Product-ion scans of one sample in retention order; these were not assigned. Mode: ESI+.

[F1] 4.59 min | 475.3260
474.312 ... 138; 475.255 ... 39; 475.324 ... 999

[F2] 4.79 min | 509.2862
117.918 ... 40; 473.307 ... 211; 474.308 ... 68; 509.285 ... 999

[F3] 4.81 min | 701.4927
701.492 ... 999

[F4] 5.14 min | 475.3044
128.070 ... 46; 204.115 ... 70; 209.165 ... 101; 210.149 ... 995; 227.176 ... 203; 228.159 ... 228; 231.125 ... 50; 232.110 ... 999; 244.202 ... 337; 325.127 ... 99; 331.214 ... 569; 336.229 ... 133; 337.212 ... 342; 348.241 ... 318; 354.239 ... 177; 457.296 ... 72; 458.277 ... 316

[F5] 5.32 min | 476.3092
114.091 ... 5; 476.309 ... 999

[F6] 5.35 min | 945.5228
96.989 ... 20; 98.011 ... 22; 102.061 ... 21; 115.896 ... 23; 123.089 ... 20; 185.031 ... 22; 272.776 ... 22; 391.420 ... 21; 422.348 ... 22; 435.219 ... 64; 475.249 ... 218; 493.261 ... 491; 494.262 ... 25; 526.670 ... 22; 533.291 ... 116; 551.302 ... 281; 856.350 ... 21; 945.521 ... 999

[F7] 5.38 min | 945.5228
69.986 ... 23; 87.931 ... 22; 103.037 ... 26; 121.085 ... 22; 136.959 ... 24; 151.138 ... 21; 152.025 ... 34; 381.356 ... 22; 417.207 ... 72; 435.215 ... 81; 475.247 ... 250; 493.262 ... 540; 516.530 ... 23; 533.292 ... 98; 551.303 ... 382; 583.431 ... 24; 875.838 ... 27; 945.520 ... 999

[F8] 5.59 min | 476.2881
100.112 ... 38; 122.073 ... 26; 128.071 ... 27; 204.115 ... 126; 209.164 ... 51; 210.149 ... 806; 227.175 ... 64; 228.159 ... 354; 231.125 ... 27; 232.110 ... 999; 245.186 ... 231; 331.214 ... 286; 336.228 ... 78; 337.212 ... 263; 348.240 ... 75; 355.222 ... 79; 458.227 ... 28; 458.278 ... 180

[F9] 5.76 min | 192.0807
145.064 ... 9; 155.049 ... 8; 168.979 ... 8; 169.065 ... 308; 192.080 ... 999

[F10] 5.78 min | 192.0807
146.105 ... 7; 155.050 ... 9; 168.977 ... 11; 169.064 ... 304; 192.080 ... 999

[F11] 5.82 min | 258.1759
62.962 ... 91; 67.022 ... 85; 90.897 ... 119; 106.112 ... 102; 150.908 ... 96; 152.053 ... 106; 167.086 ... 324; 168.089 ... 783; 169.093 ... 999; 190.042 ... 106; 214.042 ... 291; 222.048 ... 164; 238.042 ... 254; 242.036 ... 150; 248.155 ... 103; 255.024 ... 203

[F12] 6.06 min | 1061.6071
99.933 ... 19; 413.267 ... 22; 473.238 ... 19; 475.247 ... 56; 493.260 ... 193; 494.260 ... 41; 533.293 ... 177; 534.291 ... 35; 551.302 ... 351; 552.305 ... 70; 591.335 ... 145; 592.330 ... 33; 609.347 ... 156; 610.338 ... 37; 661.763 ... 23; 721.315 ... 20; 776.507 ... 19; 1061.604 ... 999

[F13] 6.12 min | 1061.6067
86.089 ... 22; 297.032 ... 21; 345.121 ... 21; 425.900 ... 23; 475.250 ... 77; 493.262 ... 205; 494.259 ... 47; 533.291 ... 190; 534.291 ... 35; 551.301 ... 439; 552.305 ... 113; 591.334 ... 143; 592.329 ... 36; 609.344 ... 273; 610.341 ... 53; 667.376 ... 41; 682.409 ... 21; 1061.604 ... 999

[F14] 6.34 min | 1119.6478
493.262 ... 102; 533.292 ... 87; 551.303 ... 277; 552.305 ... 61; 591.334 ... 172; 609.344 ... 221; 610.345 ... 74; 649.372 ... 62; 667.383 ... 69; 1119.647 ... 999

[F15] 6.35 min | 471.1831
109.989 ... 34; 121.101 ... 35; 179.106 ... 35; 181.121 ... 34; 195.062 ... 358; 213.073 ... 286; 215.128 ... 77; 216.132 ... 67; 227.090 ... 82; 245.139 ... 39; 263.283 ... 36; 267.121 ... 76; 281.099 ... 999; 299.109 ... 602; 367.135 ... 483; 385.147 ... 418; 435.236 ... 53; 471.176 ... 769

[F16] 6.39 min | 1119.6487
86.075 ... 27; 93.953 ... 32; 185.027 ... 31; 197.832 ... 28; 493.264 ... 124; 533.290 ... 131; 534.297 ... 64; 551.303 ... 369; 552.306 ... 123; 591.334 ... 186; 592.330 ... 62; 609.345 ... 332; 610.347 ... 124; 649.375 ... 66; 667.381 ... 82; 782.417 ... 29; 904.867 ... 31; 1119.646 ... 999

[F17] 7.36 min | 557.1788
109.034 ... 38; 115.075 ... 81; 131.070 ... 43; 179.108 ... 50; 212.930 ... 41; 216.831 ... 38; 220.793 ... 46; 228.755 ... 44; 231.138 ... 43; 279.093 ... 992; 386.954 ... 47; 408.680 ... 46; 452.449 ... 52; 459.218 ... 50; 477.251 ... 999

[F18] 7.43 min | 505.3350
504.322 ... 335; 505.333 ... 999

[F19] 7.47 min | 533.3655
435.327 ... 10; 461.269 ... 12; 533.366 ... 999

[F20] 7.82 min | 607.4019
545.366 ... 7; 607.401 ... 999

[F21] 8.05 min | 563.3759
562.363 ... 466; 563.375 ... 999

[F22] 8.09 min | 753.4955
753.495 ... 999

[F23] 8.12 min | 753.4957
753.496 ... 999

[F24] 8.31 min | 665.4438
664.425 ... 155; 665.444 ... 999; 665.584 ... 30

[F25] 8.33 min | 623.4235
622.421 ... 121; 623.423 ... 999

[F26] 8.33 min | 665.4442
603.403 ... 8; 665.443 ... 999

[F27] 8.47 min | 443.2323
309.219 ... 5; 443.233 ... 999

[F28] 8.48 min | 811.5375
811.537 ... 999; 811.667 ... 31

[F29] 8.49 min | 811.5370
811.537 ... 999; 811.665 ... 36

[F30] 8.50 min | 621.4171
184.073 ... 9; 621.417 ... 999

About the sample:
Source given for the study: environmental samples
MS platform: LTQ Orbitrap Elite
Study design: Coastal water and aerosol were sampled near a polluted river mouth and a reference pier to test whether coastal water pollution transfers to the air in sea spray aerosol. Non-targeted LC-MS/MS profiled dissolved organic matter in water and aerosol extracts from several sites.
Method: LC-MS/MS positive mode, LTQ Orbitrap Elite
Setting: coastal air
Latitude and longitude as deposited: 32.63 N, 117.14 W
Material: aerosol
Study: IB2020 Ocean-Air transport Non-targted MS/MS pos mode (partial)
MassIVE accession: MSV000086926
